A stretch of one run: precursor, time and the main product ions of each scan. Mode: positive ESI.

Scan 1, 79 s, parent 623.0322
86.0960:0.73, 267.9403:0.64, 376.8969:0.70, 449.1337:0.64, 476.9895:0.87, 540.0034:0.94, 558.0131:0.65, 567.0560:0.70, 607.2640:0.65, 623.0281:1.00

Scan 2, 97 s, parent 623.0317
265.7841:0.37, 269.9384:0.33, 290.9393:0.60, 357.2299:0.49, 364.9186:0.43, 393.9689:0.41, 478.9971:0.35, 540.0041:1.00, 605.3989:0.33, 623.0403:0.34

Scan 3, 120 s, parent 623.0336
112.0499:0.64, 189.0925:0.83, 235.7704:0.72, 335.0167:0.57, 357.2509:0.64, 410.8709:0.75, 464.1441:0.58, 478.0533:0.64, 540.0042:1.00, 623.0305:0.80

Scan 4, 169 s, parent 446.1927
84.0536:0.18, 110.0704:0.22, 125.0194:0.16, 127.0870:0.16, 136.0759:1.00, 143.1490:0.18, 171.0793:0.17, 182.0822:0.17, 343.2901:0.17, 415.6639:0.22

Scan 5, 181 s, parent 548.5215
115.9562:0.63, 136.0666:0.53, 143.1192:0.45, 187.1075:1.00, 203.1029:0.75, 215.1021:0.50, 215.1372:0.52, 324.1658:0.49, 366.1621:0.50, 405.1964:0.76

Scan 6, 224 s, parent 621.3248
120.0788:0.46, 199.1814:0.37, 320.0526:0.36, 320.1247:0.71, 341.1975:0.32, 344.1559:0.31, 383.1626:0.32, 405.2169:1.00, 433.2007:0.37, 540.0081:0.36

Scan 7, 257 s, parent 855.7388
137.0788:0.10, 217.1178:1.00, 218.1187:0.18, 233.1678:0.11, 249.1595:0.28, 261.1577:0.10, 277.1548:0.26, 332.1310:0.11, 635.3006:0.11, 712.0179:0.11

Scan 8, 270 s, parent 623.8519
124.0788:0.12, 159.0931:0.27, 272.1748:0.46, 273.1812:0.14, 283.1402:0.13, 300.1744:0.21, 349.1080:0.12, 474.7308:0.13, 575.7089:0.11, 622.0276:1.00

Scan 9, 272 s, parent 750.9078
129.0543:0.10, 173.0741:0.10, 274.1379:0.20, 371.1940:1.00, 372.1987:0.24, 563.3372:0.10, 580.5981:0.11, 581.3201:0.15, 613.3781:0.10, 729.4071:0.12

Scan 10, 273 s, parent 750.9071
201.0291:0.11, 274.1380:0.33, 275.1367:0.11, 362.0919:0.11, 371.1921:1.00, 372.1923:0.37, 397.7226:0.12, 495.2826:0.13, 728.3948:0.14, 749.4045:0.36

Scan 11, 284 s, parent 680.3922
141.1027:0.49, 272.1758:0.42, 300.1699:1.00, 301.1712:0.34, 303.1713:0.25, 413.2547:0.53, 414.2614:0.19, 526.3397:0.32, 563.3390:0.22, 680.3857:0.19

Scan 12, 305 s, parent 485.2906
209.1313:0.09, 319.2415:0.12, 337.2544:0.40, 338.2554:0.14, 412.2849:1.00, 413.2866:0.48, 414.2888:0.15, 430.2943:0.35, 431.2957:0.11, 448.3074:0.13

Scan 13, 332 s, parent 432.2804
147.1216:0.18, 161.0795:0.15, 195.1177:0.15, 233.1195:0.17, 254.1158:0.15, 266.9031:0.16, 413.2516:0.16, 429.2516:0.17, 430.2324:0.17, 432.2776:1.00

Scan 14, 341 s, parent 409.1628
109.1049:0.12, 126.0974:0.12, 152.0838:0.14, 184.0724:0.15, 264.8906:0.13, 289.9503:0.13, 314.1381:0.13, 340.0861:0.12, 349.1932:0.15, 409.1623:1.00

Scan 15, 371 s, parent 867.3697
254.2744:0.03, 301.2101:0.03, 437.2099:0.03, 453.1673:1.00, 454.1737:0.33, 455.0931:0.03, 455.1695:0.11, 456.1752:0.03, 605.5576:0.03, 605.6534:0.03

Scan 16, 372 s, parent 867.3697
202.1324:0.06, 434.2331:0.07, 437.1954:0.08, 453.1694:1.00, 454.1718:0.28, 454.2498:0.07, 455.1669:0.15, 458.0239:0.07, 497.9533:0.07, 708.8388:0.07

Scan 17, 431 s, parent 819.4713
75.9696:0.12, 168.0974:0.13, 184.0752:0.57, 221.0553:0.17, 335.2283:0.12, 421.2330:1.00, 422.2411:0.36, 460.2433:0.13, 494.2081:0.12, 633.5735:0.15

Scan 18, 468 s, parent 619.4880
164.9270:0.15, 278.9015:0.14, 313.1454:0.13, 321.2012:0.13, 321.2391:1.00, 322.2459:0.24, 323.2720:0.15, 347.9611:0.12, 353.2350:0.13, 403.1877:0.13

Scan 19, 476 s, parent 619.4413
291.2298:0.23, 319.2331:0.14, 321.2388:0.47, 333.2405:0.20, 350.2675:0.20, 351.2878:0.15, 363.2957:0.14, 366.2957:0.13, 520.9775:0.14, 619.4400:1.00

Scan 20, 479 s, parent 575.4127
273.1356:0.09, 279.1938:0.11, 291.2325:0.22, 301.1345:0.18, 309.0190:0.09, 392.3128:0.14, 421.0429:0.09, 423.2238:0.09, 437.2914:0.10, 575.4139:1.00

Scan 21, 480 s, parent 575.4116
89.0593:0.13, 101.0476:0.15, 135.1124:0.14, 151.0414:0.13, 172.9433:0.13, 207.9961:0.13, 291.2330:0.17, 292.2463:0.13, 305.2427:0.13, 575.4152:1.00

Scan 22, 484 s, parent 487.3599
236.1096:0.16, 249.2691:0.14, 264.2730:0.16, 303.2214:0.16, 349.0966:0.14, 403.2156:0.14, 428.2766:0.13, 445.3127:0.16, 480.3470:0.14, 487.3590:1.00

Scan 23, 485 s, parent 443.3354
145.0866:0.12, 177.1696:0.11, 190.1684:0.10, 198.1533:0.10, 292.0695:0.12, 329.1200:0.12, 330.6833:0.12, 339.3422:0.10, 387.2551:0.11, 443.3344:1.00

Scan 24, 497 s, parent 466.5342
112.0899:0.16, 169.0185:0.14, 184.0737:0.14, 198.1476:0.14, 311.1328:0.14, 329.1992:0.21, 337.1960:0.14, 373.3163:0.15, 464.3455:0.21, 466.5312:1.00

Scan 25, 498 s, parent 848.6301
89.0593:0.23, 132.1048:0.22, 133.0851:0.60, 177.1104:0.31, 184.0733:1.00, 336.9955:0.24, 399.1267:0.22, 494.5569:0.25, 661.6116:0.92, 848.6226:0.31

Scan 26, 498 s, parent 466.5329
93.0422:0.14, 135.0430:0.15, 140.8702:0.13, 180.9011:0.14, 182.0365:0.13, 219.1412:0.14, 220.9576:0.13, 233.1592:0.14, 463.2945:0.13, 466.5363:1.00

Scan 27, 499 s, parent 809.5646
89.0555:0.13, 184.0736:0.91, 185.0787:0.11, 330.2679:0.12, 362.9660:0.11, 406.3030:0.12, 481.3190:0.11, 551.2821:0.11, 603.5276:0.11, 809.5588:1.00

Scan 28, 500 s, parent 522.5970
99.0593:0.10, 128.0626:0.09, 132.0979:0.09, 177.1326:0.11, 184.0841:0.10, 225.0958:0.10, 357.1536:0.09, 378.1909:0.09, 478.3335:0.10, 522.5975:1.00

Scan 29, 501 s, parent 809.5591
86.0942:0.12, 124.8950:0.12, 184.0734:1.00, 276.9960:0.12, 349.2861:0.12, 460.2942:0.16, 494.5703:0.18, 669.5229:0.12, 806.5934:0.14, 809.5576:0.57

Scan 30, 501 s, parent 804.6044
133.0876:0.23, 134.0885:0.17, 177.1182:0.24, 184.0734:1.00, 263.2033:0.14, 323.2077:0.17, 522.9800:0.15, 539.1912:0.15, 548.4295:0.15, 758.3470:0.14

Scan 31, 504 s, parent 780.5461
124.9993:0.16, 130.0520:0.15, 146.9806:0.14, 184.0748:1.00, 197.0495:0.16, 373.2780:0.14, 378.3390:0.21, 518.8558:0.18, 597.4852:0.32, 780.5405:0.25

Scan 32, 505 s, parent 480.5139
101.0416:0.13, 140.0692:0.15, 161.0644:0.16, 184.0696:0.20, 256.2628:0.51, 312.1821:0.14, 357.7133:0.13, 405.3176:0.14, 465.3502:0.20, 480.5153:1.00

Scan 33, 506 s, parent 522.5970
91.0570:0.07, 109.1008:0.08, 195.0624:0.07, 270.3222:0.14, 296.2869:0.07, 379.9673:0.07, 387.2748:0.08, 407.2571:0.08, 418.3958:0.07, 522.5961:1.00

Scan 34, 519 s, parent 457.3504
119.1404:0.13, 121.0960:0.10, 126.0751:0.11, 175.0594:0.11, 229.1580:0.10, 230.2516:0.16, 328.1258:0.14, 343.2276:0.12, 455.5002:0.13, 457.3526:1.00

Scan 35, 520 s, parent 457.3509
52.9109:0.09, 86.0610:0.13, 97.1025:0.10, 123.1152:0.10, 147.1169:0.10, 198.2205:0.11, 260.2973:0.10, 274.2667:0.12, 409.4623:0.10, 457.3501:1.00

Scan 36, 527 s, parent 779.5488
133.0943:0.14, 146.9817:0.26, 184.0737:0.99, 575.5103:0.22, 591.5177:0.21, 597.4804:0.29, 598.4883:0.15, 721.4745:0.41, 722.5578:0.21, 779.5493:1.00

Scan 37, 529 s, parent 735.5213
184.0743:1.00, 185.0763:0.09, 207.1198:0.04, 238.2188:0.04, 365.3033:0.04, 390.2928:0.05, 391.3001:0.04, 591.5283:0.04, 732.5517:0.05, 735.5194:0.57

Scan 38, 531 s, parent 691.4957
135.0939:0.05, 184.0727:0.24, 196.1299:0.05, 213.1187:0.04, 281.1835:0.04, 292.2022:0.05, 424.3245:0.04, 505.1160:0.05, 551.5032:0.09, 691.4974:1.00

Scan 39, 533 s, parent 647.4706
49.0148:0.12, 151.1391:0.11, 264.2624:0.23, 337.2037:0.11, 343.2312:0.14, 348.2281:0.11, 349.2328:0.11, 361.7552:0.12, 375.2910:0.11, 647.4698:1.00

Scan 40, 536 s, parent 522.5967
130.0996:0.03, 203.0746:0.03, 221.1793:0.03, 270.3149:0.09, 272.2984:0.04, 352.2382:0.03, 379.4055:0.03, 382.3383:0.03, 405.1537:0.03, 522.5966:1.00

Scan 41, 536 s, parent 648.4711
124.0345:0.19, 231.0907:0.18, 264.2654:0.27, 292.3142:0.19, 331.1896:0.18, 335.1808:0.18, 368.3252:0.20, 642.5707:0.18, 646.4824:0.22, 648.4735:1.00

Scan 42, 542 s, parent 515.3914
109.1029:0.09, 110.1080:0.10, 133.0983:0.09, 179.0027:0.08, 223.0843:0.09, 348.0687:0.09, 392.7038:0.09, 512.3612:0.10, 512.5367:0.08, 515.3912:1.00

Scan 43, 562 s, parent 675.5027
168.0664:0.12, 179.1144:0.25, 265.1463:0.12, 279.1173:0.13, 300.0144:0.15, 304.2573:0.12, 370.2850:0.12, 672.5991:0.13, 673.4876:0.12, 675.5013:1.00

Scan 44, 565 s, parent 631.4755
137.1322:0.10, 141.1298:0.11, 240.1214:0.11, 263.1688:0.10, 305.2128:0.12, 313.0853:0.12, 333.2763:0.10, 403.3151:0.12, 629.5812:0.12, 631.4738:1.00

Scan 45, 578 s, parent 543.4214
95.0858:0.11, 159.1229:0.14, 181.1098:0.12, 184.0751:0.11, 211.0777:0.11, 241.9919:0.13, 251.1337:0.13, 302.1632:0.13, 541.3577:0.13, 543.4215:1.00

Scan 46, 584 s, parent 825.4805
146.9794:0.20, 183.9212:0.18, 184.0721:1.00, 207.1482:0.17, 305.9805:0.77, 351.1606:0.18, 423.3159:0.19, 441.3254:0.20, 510.3918:0.17, 825.4790:0.24

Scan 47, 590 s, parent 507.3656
109.1057:0.36, 113.0580:0.30, 214.1674:0.31, 254.2459:0.32, 255.2961:0.29, 282.3199:0.47, 447.3601:0.31, 492.5525:0.71, 505.3546:0.44, 507.3598:1.00

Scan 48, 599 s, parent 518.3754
249.0678:0.05, 270.3163:0.05, 305.1297:0.23, 361.1317:0.05, 361.1936:1.00, 362.1952:0.32, 417.2570:0.39, 418.2621:0.10, 473.3173:0.15, 474.3188:0.10

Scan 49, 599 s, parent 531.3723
83.0579:0.10, 239.0695:0.10, 249.0653:0.10, 291.2448:0.11, 305.1325:0.10, 361.1938:1.00, 362.1973:0.15, 417.2527:0.43, 418.2594:0.17, 473.3173:0.27

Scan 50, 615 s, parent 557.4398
159.1179:0.16, 217.2005:0.19, 249.1373:0.15, 255.2993:0.14, 355.9937:0.14, 399.7227:0.21, 551.2354:0.14, 555.2444:0.15, 555.4374:0.14, 557.4388:1.00

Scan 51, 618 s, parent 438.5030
65.9733:0.24, 79.0548:0.18, 86.1008:0.30, 93.0739:0.19, 117.0752:0.19, 125.0995:0.19, 133.0983:0.18, 324.3293:0.22, 359.7656:0.20, 438.5042:1.00

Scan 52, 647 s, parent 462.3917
85.0278:0.18, 109.1029:0.23, 151.1122:0.22, 166.1239:0.20, 176.0417:0.18, 214.2111:0.19, 286.7774:0.23, 420.3431:0.34, 421.3391:0.29, 462.3940:1.00

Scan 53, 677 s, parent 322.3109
110.0592:0.17, 124.0722:0.12, 132.0884:0.14, 144.0758:0.11, 165.1569:0.14, 189.1721:0.11, 263.0854:0.12, 275.2488:0.12, 283.3209:0.13, 322.3094:1.00

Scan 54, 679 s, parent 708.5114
495.2680:0.52, 551.3277:0.53, 552.3312:0.16, 553.3194:0.14, 607.3862:1.00, 608.3954:0.59, 663.4549:0.65, 664.4592:0.36, 665.4693:0.27, 706.4814:0.17

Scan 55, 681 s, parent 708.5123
495.2653:0.32, 496.2721:0.16, 551.3265:0.68, 552.3278:0.31, 607.3918:1.00, 608.3936:0.41, 609.4112:0.20, 663.4556:0.56, 664.4568:0.35, 665.4677:0.19

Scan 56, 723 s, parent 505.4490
137.1300:0.90, 158.9675:0.90, 205.1192:0.90, 226.2155:0.94, 261.2571:0.87, 273.0928:0.85, 287.0905:0.85, 362.0955:0.86, 371.2533:1.00, 415.2263:0.90

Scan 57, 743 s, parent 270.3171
111.0821:0.18, 133.0729:0.14, 148.0865:1.00, 172.0863:0.17, 184.0750:0.17, 212.1446:0.15, 214.1382:0.16, 230.1413:0.44, 231.1178:0.22, 255.1817:0.16

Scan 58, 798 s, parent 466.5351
95.0857:0.15, 137.1346:0.15, 151.9661:0.17, 184.0743:0.44, 248.0278:0.16, 283.0630:0.16, 303.0932:0.20, 307.9993:0.16, 452.2184:0.14, 466.5361:1.00

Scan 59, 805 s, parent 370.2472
107.0651:0.09, 124.0868:1.00, 125.0919:0.16, 148.0871:0.13, 165.1124:0.14, 189.1117:0.18, 246.9676:0.08, 268.2675:0.21, 289.8857:0.09, 324.3264:0.11

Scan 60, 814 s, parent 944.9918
152.0052:0.29, 243.9218:0.27, 300.8822:0.26, 559.9681:0.30, 678.7706:0.38, 737.6661:0.26, 750.3206:0.30, 886.0893:0.27, 922.0303:0.47, 945.0020:1.00

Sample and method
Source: Pseudomonas aeruginosa
Mass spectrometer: maXis
This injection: strain: PACF08; treatment: no bicarbonate (control)
Data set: Bicarbonate and Pseudomonas 3D
